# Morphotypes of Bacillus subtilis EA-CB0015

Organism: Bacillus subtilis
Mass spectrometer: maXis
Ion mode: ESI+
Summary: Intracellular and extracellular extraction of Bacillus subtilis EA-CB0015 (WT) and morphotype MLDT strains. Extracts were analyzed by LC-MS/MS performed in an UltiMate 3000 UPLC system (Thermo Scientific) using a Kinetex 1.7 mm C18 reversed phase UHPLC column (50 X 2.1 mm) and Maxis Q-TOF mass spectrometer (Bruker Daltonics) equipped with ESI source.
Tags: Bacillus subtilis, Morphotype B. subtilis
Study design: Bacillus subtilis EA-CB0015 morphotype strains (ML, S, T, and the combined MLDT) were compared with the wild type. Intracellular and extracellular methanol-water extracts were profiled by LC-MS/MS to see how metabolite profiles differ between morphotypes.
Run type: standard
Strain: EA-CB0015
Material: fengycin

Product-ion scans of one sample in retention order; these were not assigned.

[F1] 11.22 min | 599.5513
m/z	I(rel)
132.992	0.07
135.007	0.05
157.026	0.04
158.966	0.07
166.050	0.04
177.016	0.05
186.911	0.05
207.102	0.06
217.083	0.07
217.122	0.06
219.064	0.05
225.997	0.05
226.949	0.06
227.130	0.08
237.150	0.05
295.100	0.05
313.294	0.04
357.151	0.05
366.156	0.04
375.038	0.04
385.162	0.05
387.178	0.06
389.975	0.05
597.556	0.06
599.550	1.00

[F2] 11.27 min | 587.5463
m/z	I(rel)
175.029	0.05
190.173	0.06
208.071	0.05
211.043	0.07
244.047	0.06
249.071	0.05
251.100	0.05
256.267	0.05
283.262	0.06
287.169	0.07
289.098	0.06
314.935	0.06
315.196	0.06
317.136	0.05
319.217	0.07
346.998	0.05
351.003	0.06
354.168	0.06
387.188	0.05
437.198	0.08
451.192	0.05
454.246	0.06
506.509	0.09
519.171	0.05
523.251	0.05
557.995	0.06
569.026	0.05
585.526	0.10
587.551	1.00

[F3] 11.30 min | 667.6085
m/z	I(rel)
100.119	0.07
139.110	0.07
158.964	0.11
166.096	0.06
175.028	0.07
176.063	0.12
191.067	0.06
215.120	0.07
226.950	0.08
234.985	0.05
245.223	0.08
251.945	0.06
255.123	0.07
256.904	0.06
281.140	0.06
283.115	0.07
317.188	0.06
327.855	0.06
338.147	0.06
358.118	0.07
362.917	0.05
386.342	0.09
400.190	0.07
426.122	0.06
437.201	0.06
439.254	0.06
539.462	0.06
580.251	0.07
667.612	1.00

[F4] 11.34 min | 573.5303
m/z	I(rel)
106.963	0.04
121.062	0.05
123.041	0.11
135.971	0.06
161.018	0.04
173.019	0.08
191.024	0.05
204.986	0.05
211.100	0.04
218.907	0.06
247.225	0.04
261.158	0.05
268.304	0.05
283.284	0.04
290.235	0.05
295.156	0.06
302.278	0.04
331.236	0.06
335.153	0.05
372.998	0.05
437.097	0.04
529.327	0.04
573.530	1.00

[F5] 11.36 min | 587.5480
m/z	I(rel)
147.116	0.06
161.093	0.05
163.147	0.05
176.069	0.11
181.078	0.06
187.011	0.05
188.096	0.05
197.125	0.05
198.052	0.06
219.024	0.05
221.080	0.05
227.030	0.05
238.923	0.06
275.153	0.05
278.145	0.05
295.105	0.06
299.052	0.05
315.119	0.05
320.197	0.05
323.117	0.05
329.208	0.10
378.126	0.05
381.204	0.05
428.941	0.05
429.239	0.07
587.555	1.00

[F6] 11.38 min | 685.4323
m/z	I(rel)
132.991	0.08
143.047	0.06
158.970	0.06
159.000	0.06
176.999	0.05
184.984	0.06
195.104	0.08
196.060	0.06
205.042	0.08
209.082	0.09
249.098	0.06
253.043	0.06
254.026	0.06
259.135	0.06
267.114	0.06
281.120	0.06
311.114	0.07
311.147	0.13
311.296	0.05
339.169	0.06
341.099	0.07
349.069	0.07
353.181	0.06
357.071	0.07
357.155	0.06
360.204	0.08
363.155	0.06
410.860	0.07
411.028	0.06
450.157	0.06
489.385	0.06
519.246	0.07
551.292	0.08
625.554	0.05
627.548	0.06
685.434	1.00

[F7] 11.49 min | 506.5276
m/z	I(rel)
97.103	0.03
125.133	0.01
156.174	0.01
170.191	0.02
179.178	0.01
184.205	0.02
193.085	0.01
198.213	0.01
212.235	0.02
221.217	0.02
223.093	0.01
226.257	0.03
239.228	0.03
240.244	0.02
251.089	0.01
256.261	0.20
257.261	0.05
266.288	0.04
268.298	1.00
269.301	0.16
270.303	0.03
271.279	0.01
352.362	0.01
353.350	0.01
359.814	0.01
408.422	0.01
409.427	0.01
422.426	0.02
450.442	0.01
479.195	0.01
506.524	0.60

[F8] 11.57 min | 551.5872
m/z	I(rel)
95.076	0.03
109.105	0.03
123.123	0.02
155.018	0.03
168.139	0.02
180.079	0.03
227.254	0.03
237.111	0.02
239.235	0.08
256.235	0.05
256.258	0.06
268.300	1.00
269.302	0.15
270.267	0.02
278.114	0.03
307.161	0.04
339.153	0.03
349.185	0.03
387.202	0.04
450.467	0.04
464.340	0.03
464.485	0.03
480.250	0.03
506.160	0.04
506.407	0.03
506.529	0.81
507.472	0.04
507.534	0.40
508.536	0.08

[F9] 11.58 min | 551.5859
m/z	I(rel)
97.064	0.03
97.098	0.06
111.116	0.03
112.121	0.04
119.889	0.03
123.110	0.03
125.069	0.04
125.126	0.04
179.069	0.04
206.122	0.04
211.099	0.03
239.234	0.04
240.242	0.03
256.232	0.03
256.268	0.08
257.276	0.03
263.144	0.03
264.148	0.03
268.300	1.00
269.246	0.03
269.309	0.12
270.257	0.03
270.309	0.04
287.311	0.03
293.095	0.03
296.330	0.03
307.157	0.03
321.236	0.03
328.112	0.03
331.272	0.03
339.344	0.03
396.409	0.04
425.199	0.03
506.530	0.86
507.531	0.41
508.542	0.04

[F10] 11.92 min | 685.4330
m/z	I(rel)
123.045	0.04
156.985	0.04
162.996	0.05
177.012	0.04
198.091	0.04
203.024	0.05
204.980	0.04
221.114	0.04
230.130	0.04
246.980	0.05
250.135	0.05
251.127	0.05
259.077	0.04
295.118	0.05
295.151	0.06
297.276	0.05
299.079	0.04
305.143	0.04
311.139	0.05
315.191	0.04
318.284	0.05
319.002	0.07
325.116	0.05
343.215	0.05
354.136	0.05
393.293	0.04
453.245	0.04
470.197	0.04
495.257	0.04
539.231	0.04
619.528	0.09
627.607	0.06
628.601	0.04
682.637	0.04
683.563	0.04
685.434	1.00

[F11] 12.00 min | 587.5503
m/z	I(rel)
119.085	0.05
158.974	0.04
163.074	0.04
168.022	0.04
189.020	0.04
213.010	0.05
217.980	0.05
218.136	0.06
223.095	0.05
237.111	0.06
237.135	0.05
259.054	0.06
265.040	0.07
296.262	0.05
311.284	0.04
312.119	0.04
342.346	0.05
361.275	0.04
385.095	0.04
401.196	0.04
517.210	0.05
547.007	0.05
569.354	0.04
587.545	1.00

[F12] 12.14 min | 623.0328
m/z	I(rel)
103.005	0.05
125.994	0.07
147.001	0.05
185.019	0.06
197.080	0.06
205.967	0.06
208.960	0.06
226.973	0.05
248.978	0.09
287.943	0.06
292.926	0.08
331.946	0.12
331.978	0.06
333.937	0.05
340.961	0.05
343.116	0.05
349.965	0.05
351.954	0.05
353.955	0.07
373.960	0.08
391.971	0.09
393.969	0.25
414.969	0.08
415.981	0.19
416.976	0.05
455.989	0.20
457.982	0.06
475.988	0.16
477.003	0.07
477.986	0.36
539.960	0.05
540.008	1.00
541.003	0.10
558.011	0.29
559.024	0.05
623.028	0.63

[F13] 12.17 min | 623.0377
m/z	I(rel)
125.994	0.10
185.950	0.06
198.058	0.05
216.922	0.06
245.939	0.08
248.976	0.08
268.950	0.05
268.994	0.09
269.935	0.09
273.931	0.05
284.810	0.05
289.944	0.13
291.937	0.09
331.953	0.11
332.940	0.05
349.964	0.06
351.963	0.11
371.963	0.05
391.980	0.05
393.969	0.25
395.963	0.05
411.975	0.07
413.970	0.16
415.971	0.20
416.975	0.06
433.985	0.06
455.992	0.12
475.986	0.31
477.989	0.37
478.984	0.15
493.998	0.05
540.004	1.00
541.005	0.21
558.015	0.30
559.030	0.06
623.031	0.96

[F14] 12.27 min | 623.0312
m/z	I(rel)
188.013	0.05
191.957	0.06
204.972	0.05
243.938	0.05
268.984	0.05
269.937	0.05
274.930	0.06
287.947	0.07
289.945	0.08
290.924	0.08
291.937	0.07
309.949	0.05
329.954	0.07
331.952	0.13
333.945	0.07
349.965	0.05
351.962	0.11
352.944	0.04
353.958	0.07
373.967	0.06
391.975	0.09
393.970	0.25
395.978	0.04
413.976	0.19
415.979	0.18
455.989	0.30
457.984	0.11
475.991	0.22
477.991	0.32
478.986	0.06
479.978	0.05
539.944	0.05
540.006	0.91
541.009	0.13
558.015	0.24
623.032	1.00

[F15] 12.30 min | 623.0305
m/z	I(rel)
125.992	0.07
186.963	0.04
204.974	0.05
247.930	0.05
267.944	0.06
269.939	0.06
287.953	0.05
289.937	0.06
290.008	0.04
290.929	0.06
291.934	0.06
309.951	0.05
331.952	0.17
332.943	0.04
333.946	0.05
349.965	0.05
351.961	0.08
353.954	0.06
373.970	0.05
393.970	0.23
394.966	0.05
411.984	0.06
413.977	0.19
415.970	0.14
455.986	0.19
457.980	0.07
475.991	0.24
477.003	0.05
477.989	0.51
478.982	0.05
539.922	0.05
540.005	1.00
541.009	0.15
558.017	0.28
559.015	0.05
623.031	0.96

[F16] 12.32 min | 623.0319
m/z	I(rel)
248.985	0.04
269.936	0.03
274.929	0.04
287.949	0.04
289.945	0.07
290.926	0.06
309.951	0.06
311.946	0.05
331.952	0.12
349.967	0.04
351.956	0.11
353.952	0.04
354.938	0.04
371.962	0.04
373.963	0.06
393.970	0.21
395.966	0.04
411.986	0.05
413.978	0.15
415.971	0.12
455.987	0.18
457.984	0.05
475.995	0.13
477.987	0.37
478.989	0.06
540.007	1.00
541.017	0.11
558.019	0.30
559.009	0.04
623.031	0.87

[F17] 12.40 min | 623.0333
m/z	I(rel)
125.992	0.04
245.939	0.06
247.931	0.04
269.937	0.05
287.948	0.05
289.941	0.07
290.928	0.06
291.939	0.05
292.920	0.03
309.951	0.04
311.948	0.04
329.956	0.05
331.953	0.14
333.949	0.04
351.960	0.12
352.944	0.04
353.956	0.04
373.960	0.05
391.972	0.04
393.970	0.26
395.969	0.05
411.985	0.04
413.974	0.19
415.972	0.14
416.952	0.04
455.987	0.20
457.983	0.08
475.993	0.22
477.989	0.37
478.986	0.05
540.006	1.00
541.009	0.15
558.018	0.32
559.020	0.06
602.022	0.04
623.034	0.84

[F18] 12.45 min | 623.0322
m/z	I(rel)
125.992	0.05
204.975	0.04
269.936	0.06
287.950	0.05
289.943	0.10
290.928	0.05
291.938	0.03
311.948	0.04
329.961	0.05
331.955	0.11
333.949	0.03
351.959	0.09
352.944	0.04
353.956	0.05
371.967	0.04
373.962	0.06
393.970	0.26
395.968	0.04
413.974	0.19
415.972	0.15
416.961	0.04
455.989	0.21
457.984	0.09
475.992	0.21
477.989	0.45
478.982	0.04
540.006	1.00
541.007	0.15
558.017	0.38
559.019	0.04
623.032	0.88

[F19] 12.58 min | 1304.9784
m/z	I(rel)
230.892	0.02
250.939	0.02
266.913	0.03
452.899	0.02
493.903	0.02
555.933	0.02
560.993	0.03
582.017	0.16
583.012	0.03
602.029	0.10
603.023	0.03
617.935	0.02
622.031	0.02
637.956	0.04
639.958	0.03
647.959	0.02
661.959	0.03
663.947	0.04
681.954	0.10
683.952	0.40
684.962	0.04
685.956	0.11
686.953	0.02
701.832	0.02
701.963	1.00
702.977	0.12
703.958	0.54
704.968	0.05
705.977	0.02
706.977	0.02
711.961	0.18
712.967	0.04
713.965	0.09
714.962	0.02
724.969	0.05
726.979	0.02

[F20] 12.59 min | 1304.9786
m/z	I(rel)
250.934	0.02
266.921	0.02
540.994	0.03
562.013	0.02
582.019	0.12
583.037	0.02
599.929	0.02
601.942	0.02
602.012	0.04
619.936	0.02
621.943	0.02
623.943	0.02
637.953	0.05
639.954	0.03
661.955	0.03
663.958	0.04
665.944	0.03
681.952	0.15
682.971	0.02
683.758	0.02
683.952	0.30
684.960	0.10
685.946	0.16
686.969	0.02
701.963	1.00
702.960	0.21
703.964	0.52
704.965	0.05
705.964	0.02
711.960	0.17
712.964	0.03
713.956	0.10
714.977	0.02
724.967	0.03
726.973	0.04
1304.966	0.02

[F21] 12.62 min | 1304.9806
m/z	I(rel)
230.889	0.02
282.883	0.02
306.883	0.02
496.981	0.02
537.921	0.02
538.013	0.02
540.996	0.03
560.999	0.02
582.019	0.10
583.031	0.02
602.021	0.09
617.934	0.02
622.033	0.03
623.911	0.02
637.945	0.02
637.983	0.02
639.946	0.02
663.929	0.03
681.954	0.15
682.953	0.02
683.843	0.02
683.950	0.37
684.958	0.06
685.951	0.14
686.945	0.02
701.832	0.02
701.961	1.00
702.964	0.11
703.877	0.03
703.961	0.42
704.967	0.07
711.963	0.13
712.953	0.02
713.956	0.05
724.975	0.03
1304.974	0.03

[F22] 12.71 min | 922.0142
m/z	I(rel)
123.036	0.03
137.059	0.02
159.971	0.03
178.972	0.03
208.868	0.02
210.915	0.02
210.967	0.03
239.874	0.03
240.918	0.03
253.902	0.02
259.890	0.02
266.914	0.09
276.911	0.03
280.895	0.04
281.891	0.06
282.886	0.12
331.833	0.03
358.825	0.02
365.831	0.04
475.822	0.02
550.670	0.03
565.323	0.02
622.026	0.07
622.064	0.06
624.757	0.02
628.959	0.03
678.979	0.03
696.743	0.02
706.994	0.04
722.940	0.02
772.773	0.04
789.974	0.04
806.161	0.04
806.656	0.03
891.854	0.03
922.016	1.00

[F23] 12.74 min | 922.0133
m/z	I(rel)
137.066	0.02
158.983	0.02
159.968	0.02
178.987	0.03
208.984	0.02
226.896	0.03
246.859	0.06
246.909	0.02
264.873	0.03
270.890	0.02
280.894	0.02
281.881	0.02
282.879	0.06
286.880	0.04
295.910	0.03
336.802	0.03
398.985	0.02
402.818	0.03
551.444	0.02
614.747	0.02
622.028	0.11
645.062	0.03
666.953	0.02
677.977	0.03
705.972	0.03
717.051	0.03
721.948	0.03
730.539	0.03
739.960	0.03
739.995	0.03
744.046	0.02
745.676	0.02
789.991	0.03
816.518	0.02
831.546	0.02
922.011	1.00

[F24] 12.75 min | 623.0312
m/z	I(rel)
269.936	0.04
287.946	0.04
289.943	0.06
290.928	0.04
311.947	0.04
331.954	0.15
333.947	0.05
351.960	0.08
352.945	0.04
353.954	0.05
373.963	0.05
393.970	0.23
395.966	0.05
413.976	0.16
415.972	0.14
455.987	0.20
457.984	0.07
475.994	0.25
477.990	0.40
478.985	0.05
540.006	1.00
541.010	0.14
558.017	0.36
623.033	0.95

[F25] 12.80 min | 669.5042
m/z	I(rel)
230.885	0.02
266.744	0.04
266.912	0.05
446.193	0.03
455.991	0.03
477.989	0.04
492.651	0.02
514.604	0.03
517.678	0.03
540.007	0.12
552.116	0.04
558.671	0.02
595.161	0.03
602.014	0.15
603.023	0.03
622.028	1.00
623.040	0.20
659.949	0.02

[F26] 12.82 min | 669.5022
m/z	I(rel)
112.050	0.03
155.033	0.03
285.941	0.02
338.836	0.04
354.805	0.03
354.838	0.03
450.443	0.02
451.653	0.02
475.978	0.03
526.318	0.03
539.970	0.03
540.017	0.09
549.643	0.03
560.259	0.02
566.139	0.03
602.024	0.11
603.023	0.03
622.029	1.00
623.030	0.13
638.133	0.03
641.004	0.02
648.443	0.03
649.013	0.02
649.995	0.03
650.600	0.03

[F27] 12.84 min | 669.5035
m/z	I(rel)
204.897	0.03
358.085	0.03
393.966	0.04
430.912	0.03
455.987	0.04
468.361	0.03
475.067	0.03
475.260	0.04
499.999	0.03
512.882	0.03
519.991	0.04
540.008	0.14
541.013	0.03
543.687	0.04
560.306	0.03
582.037	0.04
587.357	0.03
602.022	0.17
622.029	1.00
623.036	0.24
624.031	0.05
639.988	0.03
643.658	0.03
648.979	0.03

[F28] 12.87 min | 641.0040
m/z	I(rel)
153.050	0.15
306.894	0.16
319.949	0.17
383.808	0.14
418.726	0.21
435.231	0.14
451.285	0.15
472.723	0.19
481.042	0.15
489.005	0.18
503.431	0.22
526.760	0.15
540.000	0.18
598.319	0.15
602.017	1.00
622.025	0.46

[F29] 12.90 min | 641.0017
m/z	I(rel)
248.868	0.32
250.938	0.32
504.416	0.47
518.011	0.33
540.625	0.31
602.023	1.00
603.014	0.34
622.025	0.96
637.976	0.38
641.002	0.55

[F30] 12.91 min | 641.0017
m/z	I(rel)
148.972	0.13
212.969	0.11
232.933	0.13
402.813	0.16
414.709	0.11
422.105	0.11
428.775	0.16
497.672	0.13
505.666	0.11
518.001	0.13
533.757	0.13
599.584	0.11
602.017	1.00
602.305	0.15
603.034	0.22
603.909	0.14
619.980	0.11

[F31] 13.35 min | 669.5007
m/z	I(rel)
124.000	0.07
412.832	0.05
519.895	0.05
519.991	0.05
540.009	0.18
582.019	0.04
601.973	0.07
602.023	0.22
603.026	0.08
621.972	0.17
622.028	1.00
623.031	0.33
640.990	0.11
645.836	0.04

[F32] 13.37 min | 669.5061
m/z	I(rel)
169.083	0.04
520.995	0.05
534.885	0.04
540.010	0.05
540.844	0.05
601.858	0.04
602.019	0.22
622.026	1.00
623.035	0.23
624.037	0.06
641.001	0.05
648.954	0.05
648.994	0.06
655.955	0.04
657.976	0.04

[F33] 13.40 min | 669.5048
m/z	I(rel)
110.974	0.04
201.002	0.05
368.764	0.04
415.967	0.04
457.990	0.08
533.817	0.04
540.007	0.15
558.009	0.04
587.854	0.04
602.017	0.14
622.028	1.00
622.976	0.05
623.032	0.26
648.982	0.04
655.912	0.06
655.961	0.04
659.985	0.05

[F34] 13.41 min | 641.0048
m/z	I(rel)
352.821	0.09
402.954	0.08
520.000	0.10
540.010	0.09
542.002	0.08
582.008	0.19
602.023	1.00
641.011	0.21

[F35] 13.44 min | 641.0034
m/z	I(rel)
143.016	0.10
206.952	0.10
223.990	0.09
265.106	0.08
348.867	0.12
373.977	0.10
422.782	0.08
455.998	0.19
519.749	0.09
524.347	0.09
582.018	0.12
601.970	0.24
602.024	1.00
603.026	0.26
604.040	0.09
641.006	0.19

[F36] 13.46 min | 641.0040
m/z	I(rel)
209.944	0.05
290.983	0.06
328.002	0.06
353.970	0.06
517.996	0.08
538.024	0.08
540.009	0.07
582.025	0.07
582.622	0.07
583.007	0.06
602.020	1.00
603.032	0.23
622.001	0.06
622.043	0.06
627.996	0.07
637.971	0.06
638.950	0.06

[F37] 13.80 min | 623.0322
m/z	I(rel)
269.940	0.04
287.948	0.05
289.943	0.07
290.928	0.05
291.938	0.05
311.946	0.04
329.956	0.05
331.953	0.13
333.950	0.03
351.962	0.09
353.955	0.06
373.965	0.04
393.970	0.23
395.965	0.05
413.975	0.16
415.973	0.15
455.987	0.18
457.983	0.08
475.993	0.25
477.990	0.40
478.986	0.04
540.006	1.00
541.010	0.14
558.017	0.34
559.020	0.03
623.032	0.92

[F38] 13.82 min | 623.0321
m/z	I(rel)
125.992	0.04
247.932	0.04
269.937	0.04
287.948	0.03
289.943	0.08
290.930	0.05
291.939	0.04
309.951	0.03
329.958	0.03
331.954	0.10
333.951	0.04
351.960	0.09
352.947	0.03
353.954	0.05
373.962	0.06
393.970	0.23
395.965	0.04
413.977	0.14
415.973	0.14
455.987	0.19
457.983	0.06
475.994	0.24
477.989	0.39
478.989	0.05
540.007	1.00
541.009	0.11
558.017	0.34
559.018	0.03
623.032	0.87

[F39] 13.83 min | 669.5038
m/z	I(rel)
135.010	0.06
263.955	0.05
268.925	0.07
302.085	0.05
372.942	0.05
440.975	0.05
455.989	0.05
457.992	0.07
472.775	0.05
477.983	0.05
511.744	0.06
521.999	0.05
540.007	0.13
602.020	0.21
622.030	1.00
623.039	0.12
648.999	0.07
660.914	0.07

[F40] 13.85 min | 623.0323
m/z	I(rel)
125.992	0.04
269.936	0.04
287.946	0.05
289.943	0.06
291.939	0.05
311.947	0.04
329.957	0.04
331.952	0.12
333.947	0.04
351.960	0.09
353.955	0.04
373.966	0.05
393.969	0.23
395.965	0.05
413.976	0.16
415.971	0.15
455.986	0.23
457.985	0.06
475.995	0.23
477.988	0.41
478.983	0.04
540.006	1.00
541.007	0.11
558.017	0.34
559.021	0.04
623.032	0.96
